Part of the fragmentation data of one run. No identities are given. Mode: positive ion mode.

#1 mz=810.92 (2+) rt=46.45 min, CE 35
mz,I(rel)
736.57,1.000
680.01,0.549
1164.49,0.201
788.07,0.173
737.40,0.114
666.06,0.111
1165.52,0.106
722.60,0.101
1065.43,0.086
1221.48,0.076

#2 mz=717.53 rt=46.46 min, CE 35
mz,I(rel)
576.44,1.000
575.58,0.241

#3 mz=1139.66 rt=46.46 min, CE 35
mz,I(rel)
1081.60,1.000
1121.60,0.384
1010.60,0.044
1053.63,0.036

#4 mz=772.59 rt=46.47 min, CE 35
mz,I(rel)
631.48,1.000
502.30,0.774
492.20,0.629
510.41,0.626
548.25,0.388
575.19,0.342
754.64,0.244
678.48,0.233
575.89,0.197
337.50,0.181

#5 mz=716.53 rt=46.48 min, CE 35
mz,I(rel)
575.40,1.000

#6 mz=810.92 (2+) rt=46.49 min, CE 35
mz,I(rel)
736.29,1.000
736.96,0.990
679.80,0.472
680.45,0.362
788.13,0.356
666.00,0.282
1164.52,0.273
722.43,0.208
1065.40,0.176
1221.53,0.172

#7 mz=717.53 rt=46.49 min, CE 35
mz,I(rel)
576.47,1.000
575.74,0.200

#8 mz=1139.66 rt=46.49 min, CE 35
mz,I(rel)
1081.55,1.000
1121.60,0.382
1010.54,0.034

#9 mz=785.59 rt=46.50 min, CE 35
mz,I(rel)
644.47,1.000
553.53,0.623
502.36,0.387
387.75,0.120
742.51,0.090
504.87,0.085
478.28,0.084
763.79,0.081
649.74,0.076
503.60,0.069

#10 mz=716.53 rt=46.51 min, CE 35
mz,I(rel)
575.45,1.000

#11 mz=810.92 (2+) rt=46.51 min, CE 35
mz,I(rel)
736.55,1.000
679.85,0.324
680.47,0.265
1164.48,0.205
666.04,0.151
722.58,0.145
737.47,0.111
787.81,0.108
793.15,0.099
1165.51,0.096

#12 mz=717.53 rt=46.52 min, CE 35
mz,I(rel)
576.37,1.000

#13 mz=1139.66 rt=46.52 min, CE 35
mz,I(rel)
1081.57,1.000
1121.64,0.383
1010.50,0.047
1082.58,0.032
1053.60,0.032
1111.56,0.030

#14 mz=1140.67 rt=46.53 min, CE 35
mz,I(rel)
1082.59,1.000
1081.57,0.829
1122.59,0.427
1121.63,0.306
1011.71,0.043
1054.56,0.035
1112.56,0.032

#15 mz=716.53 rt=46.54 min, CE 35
mz,I(rel)
575.43,1.000

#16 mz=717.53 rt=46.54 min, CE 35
mz,I(rel)
576.48,1.000
575.65,0.172

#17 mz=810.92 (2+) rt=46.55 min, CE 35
mz,I(rel)
680.09,1.000
736.30,0.975
736.99,0.884
788.12,0.310
1164.51,0.306
722.46,0.176
1165.55,0.161
1065.47,0.126
665.82,0.116
793.44,0.108

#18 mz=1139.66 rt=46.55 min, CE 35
mz,I(rel)
1081.50,1.000
1121.59,0.382
1010.55,0.044
1053.50,0.038

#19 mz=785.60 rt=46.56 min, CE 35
mz,I(rel)
644.48,1.000
502.42,0.595
388.44,0.243
553.17,0.237
504.49,0.210
505.50,0.178
643.26,0.172
387.69,0.162
558.23,0.137
565.30,0.134

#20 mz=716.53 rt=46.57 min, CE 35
mz,I(rel)
575.41,1.000

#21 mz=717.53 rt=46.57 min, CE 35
mz,I(rel)
576.48,1.000
575.70,0.146

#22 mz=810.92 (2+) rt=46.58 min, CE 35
mz,I(rel)
736.53,1.000
680.04,0.558
788.12,0.200
722.61,0.164
1164.53,0.160
793.26,0.098
737.38,0.096
665.75,0.086
1165.46,0.084
1065.44,0.079

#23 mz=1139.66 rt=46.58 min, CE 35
mz,I(rel)
1081.53,1.000
1121.60,0.402
1010.52,0.048

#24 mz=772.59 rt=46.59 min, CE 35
mz,I(rel)
631.55,1.000
548.10,0.767
502.40,0.618
337.26,0.548
319.22,0.386
510.42,0.367
575.55,0.348
755.76,0.342
449.75,0.340
504.72,0.288

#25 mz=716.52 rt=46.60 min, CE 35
mz,I(rel)
575.41,1.000

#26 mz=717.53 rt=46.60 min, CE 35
mz,I(rel)
576.49,1.000
575.70,0.140

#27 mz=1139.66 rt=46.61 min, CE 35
mz,I(rel)
1081.53,1.000
1121.59,0.375
1010.46,0.043
1053.57,0.033
1082.64,0.033

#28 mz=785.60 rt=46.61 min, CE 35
mz,I(rel)
644.50,1.000
502.27,0.816
553.45,0.423
388.34,0.333
643.69,0.280
387.33,0.255
657.27,0.204
739.69,0.109
505.61,0.102
690.32,0.100

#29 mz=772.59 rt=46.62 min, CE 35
mz,I(rel)
631.52,1.000
548.39,0.675
492.48,0.595
754.42,0.542
516.50,0.335
575.36,0.326
719.05,0.315
685.76,0.250
542.58,0.247
622.21,0.245

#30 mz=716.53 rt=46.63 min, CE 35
mz,I(rel)
575.46,1.000

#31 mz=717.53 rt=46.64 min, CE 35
mz,I(rel)
576.48,1.000
575.65,0.189

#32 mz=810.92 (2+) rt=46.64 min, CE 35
mz,I(rel)
736.53,1.000
680.03,0.521
722.65,0.198
788.12,0.174
1164.49,0.154
665.84,0.111
1165.57,0.096
793.53,0.078
737.43,0.074
1065.50,0.072

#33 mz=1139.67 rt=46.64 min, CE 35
mz,I(rel)
1081.59,1.000
1121.59,0.381
1010.54,0.042
1082.50,0.032

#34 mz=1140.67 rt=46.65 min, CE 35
mz,I(rel)
1082.58,1.000
1081.61,0.550
1122.55,0.419
1121.54,0.182
1011.52,0.044
1112.52,0.034
1054.61,0.033

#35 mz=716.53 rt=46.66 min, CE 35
mz,I(rel)
575.42,1.000

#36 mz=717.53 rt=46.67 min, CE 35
mz,I(rel)
576.35,1.000

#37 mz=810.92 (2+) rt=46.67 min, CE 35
mz,I(rel)
736.29,1.000
737.03,0.925
680.03,0.866
1164.47,0.326
666.06,0.274
722.62,0.268
787.89,0.213
793.29,0.210
788.57,0.178
1165.48,0.151

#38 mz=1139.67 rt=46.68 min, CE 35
mz,I(rel)
1081.56,1.000
1121.57,0.396
1010.60,0.042
1082.58,0.033
1053.56,0.031

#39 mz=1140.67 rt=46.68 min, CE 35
mz,I(rel)
1082.57,1.000
1081.52,0.736
1122.60,0.358
1121.59,0.257
1011.50,0.044
1010.52,0.035
1054.62,0.031

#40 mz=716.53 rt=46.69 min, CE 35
mz,I(rel)
575.40,1.000

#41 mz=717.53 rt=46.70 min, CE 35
mz,I(rel)
576.44,1.000
575.55,0.144

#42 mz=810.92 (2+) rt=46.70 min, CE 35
mz,I(rel)
736.56,1.000
680.12,0.579
788.05,0.202
722.62,0.167
1164.48,0.164
666.11,0.130
737.39,0.113
1165.55,0.084
1065.43,0.080
793.14,0.072

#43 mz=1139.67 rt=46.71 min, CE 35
mz,I(rel)
1081.55,1.000
1121.56,0.381
1010.51,0.037
1082.60,0.036
1111.56,0.033

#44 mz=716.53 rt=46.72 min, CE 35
mz,I(rel)
575.44,1.000

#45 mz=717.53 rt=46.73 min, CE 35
mz,I(rel)
576.36,1.000

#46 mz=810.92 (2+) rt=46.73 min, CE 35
mz,I(rel)
736.38,1.000
736.99,0.585
679.85,0.442
680.52,0.329
788.09,0.239
1164.47,0.228
722.61,0.210
666.09,0.183
793.54,0.112
1221.52,0.110

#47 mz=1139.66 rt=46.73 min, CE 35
mz,I(rel)
1081.55,1.000
1121.59,0.384
1010.55,0.041
1111.58,0.033
1053.52,0.031

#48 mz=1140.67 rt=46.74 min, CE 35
mz,I(rel)
1082.58,1.000
1081.63,0.656
1122.58,0.420
1121.65,0.255
1011.56,0.038
1054.53,0.034

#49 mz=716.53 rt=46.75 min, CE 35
mz,I(rel)
575.40,1.000

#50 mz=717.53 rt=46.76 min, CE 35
mz,I(rel)
576.31,1.000

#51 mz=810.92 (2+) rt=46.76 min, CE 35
mz,I(rel)
736.54,1.000
680.07,0.508
788.08,0.187
1164.50,0.163
666.04,0.127
722.61,0.112
1165.51,0.094
793.13,0.085
1065.42,0.080
1221.54,0.069

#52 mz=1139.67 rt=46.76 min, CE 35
mz,I(rel)
1081.52,1.000
1121.56,0.370
1010.60,0.041
1053.57,0.031

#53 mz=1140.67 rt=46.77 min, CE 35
mz,I(rel)
1082.57,1.000
1081.54,0.571
1122.59,0.394
1121.62,0.207
1011.55,0.041
1054.60,0.033
1083.53,0.031
1112.61,0.030

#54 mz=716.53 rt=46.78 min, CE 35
mz,I(rel)
575.38,1.000

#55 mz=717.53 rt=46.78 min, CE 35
mz,I(rel)
576.35,1.000

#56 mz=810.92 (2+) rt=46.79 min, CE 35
mz,I(rel)
736.54,1.000
679.80,0.255
680.46,0.246
1164.52,0.167
666.18,0.138
787.79,0.113
793.18,0.093
1165.46,0.090
788.46,0.089
737.46,0.081

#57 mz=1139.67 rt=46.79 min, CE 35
mz,I(rel)
1081.52,1.000
1121.58,0.393
1010.59,0.042
1053.55,0.037
1111.63,0.032
1082.59,0.031

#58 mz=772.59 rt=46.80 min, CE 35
mz,I(rel)
631.45,1.000
510.33,0.647
502.27,0.593
548.32,0.485
492.44,0.479
754.49,0.443
337.37,0.373
741.98,0.345
503.44,0.294
636.75,0.287

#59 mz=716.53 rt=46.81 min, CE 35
mz,I(rel)
575.42,1.000

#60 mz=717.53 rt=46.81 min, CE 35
mz,I(rel)
576.32,1.000

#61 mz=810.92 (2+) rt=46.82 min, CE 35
mz,I(rel)
736.53,1.000
680.02,0.482
788.15,0.204
1164.54,0.165
722.63,0.145
737.37,0.123
666.49,0.100
665.76,0.095
793.12,0.093
1221.54,0.087

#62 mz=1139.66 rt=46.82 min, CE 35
mz,I(rel)
1081.50,1.000
1121.53,0.396
1010.46,0.041

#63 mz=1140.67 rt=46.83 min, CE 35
mz,I(rel)
1082.56,1.000
1122.61,0.420
1081.58,0.364
1121.59,0.111
1054.59,0.041
1011.58,0.035

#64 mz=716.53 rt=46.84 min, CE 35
mz,I(rel)
575.50,1.000

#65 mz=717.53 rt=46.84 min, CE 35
mz,I(rel)
576.49,1.000
575.70,0.167

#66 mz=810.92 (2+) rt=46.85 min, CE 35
mz,I(rel)
736.57,1.000
679.83,0.347
680.56,0.229
788.08,0.185
1164.44,0.154
666.02,0.134
722.61,0.108
1165.50,0.100
1221.54,0.086
793.12,0.079

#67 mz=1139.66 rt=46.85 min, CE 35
mz,I(rel)
1081.59,1.000
1121.53,0.370
1010.53,0.048
1082.67,0.033

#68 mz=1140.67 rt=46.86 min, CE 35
mz,I(rel)
1082.57,1.000
1081.63,0.575
1122.57,0.455
1121.51,0.176
1011.62,0.037
1083.55,0.035
1054.63,0.033

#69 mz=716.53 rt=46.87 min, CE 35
mz,I(rel)
575.46,1.000

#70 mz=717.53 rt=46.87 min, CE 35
mz,I(rel)
576.45,1.000
575.58,0.124

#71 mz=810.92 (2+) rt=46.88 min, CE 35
mz,I(rel)
736.56,1.000
680.03,0.501
1164.52,0.168
666.08,0.123
788.62,0.114
737.46,0.106
1165.50,0.102
787.82,0.102
1065.41,0.094
793.61,0.084

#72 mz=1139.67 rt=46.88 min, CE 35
mz,I(rel)
1081.54,1.000
1121.55,0.409
1010.44,0.048
1082.50,0.041
1111.53,0.034
1053.58,0.033

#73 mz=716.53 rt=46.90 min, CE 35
mz,I(rel)
575.44,1.000

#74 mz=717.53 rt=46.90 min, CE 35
mz,I(rel)
576.43,1.000
575.58,0.170

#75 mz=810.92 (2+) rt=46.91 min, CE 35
mz,I(rel)
736.54,1.000
680.03,0.508
1164.50,0.170
787.77,0.114
788.56,0.100
1165.49,0.090
665.88,0.089
737.38,0.087
793.13,0.082
722.29,0.079

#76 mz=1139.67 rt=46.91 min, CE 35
mz,I(rel)
1081.52,1.000
1121.54,0.372
1010.57,0.038

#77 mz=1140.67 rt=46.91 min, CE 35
mz,I(rel)
1082.58,1.000
1081.62,0.519
1122.57,0.414
1121.58,0.178
1011.59,0.034
1112.49,0.031

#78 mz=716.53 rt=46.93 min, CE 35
mz,I(rel)
575.43,1.000

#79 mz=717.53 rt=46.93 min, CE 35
mz,I(rel)
576.31,1.000

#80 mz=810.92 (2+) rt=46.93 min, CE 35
mz,I(rel)
736.56,1.000
680.06,0.435
1164.54,0.144
787.83,0.129
722.60,0.106
666.05,0.091
1165.53,0.083
788.64,0.077
793.58,0.068
737.51,0.065

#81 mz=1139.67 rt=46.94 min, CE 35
mz,I(rel)
1081.56,1.000
1121.57,0.410
1010.63,0.042
1082.59,0.033

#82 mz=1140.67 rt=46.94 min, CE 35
mz,I(rel)
1082.54,1.000
1081.49,0.393
1122.60,0.385
1121.67,0.151
1112.64,0.040
1011.65,0.033

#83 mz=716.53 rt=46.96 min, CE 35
mz,I(rel)
575.44,1.000

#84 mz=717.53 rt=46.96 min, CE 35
mz,I(rel)
576.45,1.000
575.79,0.221

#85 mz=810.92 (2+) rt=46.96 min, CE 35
mz,I(rel)
736.57,1.000
680.09,0.531
1164.48,0.157
722.56,0.138
666.02,0.135
788.54,0.115
787.85,0.108
737.35,0.102
1165.49,0.088
793.23,0.079

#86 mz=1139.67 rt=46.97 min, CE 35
mz,I(rel)
1081.58,1.000
1121.54,0.401
1082.52,0.055
1010.61,0.037

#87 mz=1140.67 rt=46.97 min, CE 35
mz,I(rel)
1082.57,1.000
1122.59,0.373
1081.74,0.217
1121.95,0.089
1112.64,0.033
1011.54,0.033
1054.69,0.031

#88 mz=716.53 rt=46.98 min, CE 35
mz,I(rel)
575.42,1.000

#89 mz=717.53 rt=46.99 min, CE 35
mz,I(rel)
576.34,1.000

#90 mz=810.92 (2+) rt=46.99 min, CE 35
mz,I(rel)
736.35,1.000
737.10,0.875
680.44,0.484
679.83,0.422
788.15,0.300
722.62,0.269
1164.52,0.238
1165.55,0.197
1221.57,0.138
793.20,0.130

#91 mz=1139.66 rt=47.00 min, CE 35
mz,I(rel)
1081.53,1.000
1121.58,0.384
1010.47,0.047
1082.57,0.033

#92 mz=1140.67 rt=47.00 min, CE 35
mz,I(rel)
1082.56,1.000
1122.57,0.417
1081.57,0.290
1121.60,0.095
1011.62,0.033
1112.58,0.030

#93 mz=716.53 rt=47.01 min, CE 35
mz,I(rel)
575.44,1.000

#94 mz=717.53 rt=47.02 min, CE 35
mz,I(rel)
576.47,1.000
575.67,0.194

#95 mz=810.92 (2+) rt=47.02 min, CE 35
mz,I(rel)
736.53,1.000
680.08,0.502
722.55,0.171
1164.46,0.145
666.05,0.125
788.38,0.108
787.73,0.102
1065.40,0.085
1165.48,0.083
1221.54,0.079

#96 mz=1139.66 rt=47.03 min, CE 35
mz,I(rel)
1081.54,1.000
1121.58,0.420
1010.41,0.045
1082.64,0.032

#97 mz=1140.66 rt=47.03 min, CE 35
mz,I(rel)
1082.58,1.000
1081.64,0.464
1122.56,0.441
1121.59,0.135
1054.58,0.036
1011.55,0.036
1112.67,0.032

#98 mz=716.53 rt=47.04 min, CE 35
mz,I(rel)
575.40,1.000

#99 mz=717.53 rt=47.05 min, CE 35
mz,I(rel)
576.45,1.000
575.65,0.350

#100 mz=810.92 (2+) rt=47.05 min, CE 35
mz,I(rel)
736.33,1.000
736.95,0.875
679.84,0.572
788.25,0.323
680.49,0.317
1164.48,0.262
666.03,0.222
722.61,0.221
1165.51,0.146
1221.54,0.131

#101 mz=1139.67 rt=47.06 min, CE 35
mz,I(rel)
1081.60,1.000
1121.56,0.404
1010.59,0.047
1082.51,0.039
1053.53,0.030

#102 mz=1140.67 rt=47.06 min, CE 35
mz,I(rel)
1082.59,1.000
1081.57,0.798
1122.57,0.413
1121.61,0.297
1011.57,0.036
1010.52,0.034

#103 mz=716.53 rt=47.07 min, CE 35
mz,I(rel)
575.42,1.000

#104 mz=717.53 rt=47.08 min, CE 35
mz,I(rel)
576.33,1.000

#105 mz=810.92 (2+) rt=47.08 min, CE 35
mz,I(rel)
736.32,1.000
736.94,0.727
679.78,0.424
680.45,0.422
1164.48,0.281
788.16,0.281
722.55,0.246
1165.47,0.175
1065.44,0.120
665.75,0.115

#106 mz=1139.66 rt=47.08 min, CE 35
mz,I(rel)
1081.54,1.000
1121.60,0.347
1010.57,0.048
1082.59,0.037
1053.53,0.031

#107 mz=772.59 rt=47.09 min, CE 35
mz,I(rel)
631.63,1.000
502.47,0.630
510.33,0.417
337.28,0.301
575.33,0.268
752.60,0.228
576.48,0.226
492.33,0.220
554.86,0.207
660.48,0.163

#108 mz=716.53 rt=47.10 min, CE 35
mz,I(rel)
575.44,1.000

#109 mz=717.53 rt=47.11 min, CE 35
mz,I(rel)
576.35,1.000

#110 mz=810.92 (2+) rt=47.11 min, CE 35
mz,I(rel)
736.97,1.000
736.32,0.929
679.77,0.469
680.46,0.433
1164.55,0.312
722.53,0.254
787.87,0.203
788.49,0.159
1165.54,0.156
665.75,0.154

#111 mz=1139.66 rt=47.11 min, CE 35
mz,I(rel)
1081.58,1.000
1121.59,0.406
1010.47,0.045
1111.57,0.040
1082.60,0.034

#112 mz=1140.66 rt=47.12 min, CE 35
mz,I(rel)
1081.56,1.000
1082.57,0.916
1122.57,0.370
1121.56,0.363
1011.63,0.040
1010.54,0.039
1112.60,0.031

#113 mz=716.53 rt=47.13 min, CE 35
mz,I(rel)
575.38,1.000

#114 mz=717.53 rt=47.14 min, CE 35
mz,I(rel)
576.33,1.000

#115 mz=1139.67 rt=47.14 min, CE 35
mz,I(rel)
1081.58,1.000
1121.55,0.405
1010.52,0.036
1082.65,0.034

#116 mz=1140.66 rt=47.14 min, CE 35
mz,I(rel)
1082.61,1.000
1122.65,0.355
1081.73,0.281
1121.87,0.111
1011.53,0.047

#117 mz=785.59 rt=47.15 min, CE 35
mz,I(rel)
644.59,1.000
553.47,0.200
643.56,0.174
502.42,0.153
387.41,0.124
687.54,0.100
503.48,0.098
388.39,0.098
767.43,0.079
505.44,0.075

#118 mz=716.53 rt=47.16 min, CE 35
mz,I(rel)
575.43,1.000

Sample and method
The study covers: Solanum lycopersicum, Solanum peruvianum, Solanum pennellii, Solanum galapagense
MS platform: LTQ-FT (Thermo Fisher Scientific)
Run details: cultivar: Furikoma; tissue: fruit; organism: Solanum lycopersicum
Study: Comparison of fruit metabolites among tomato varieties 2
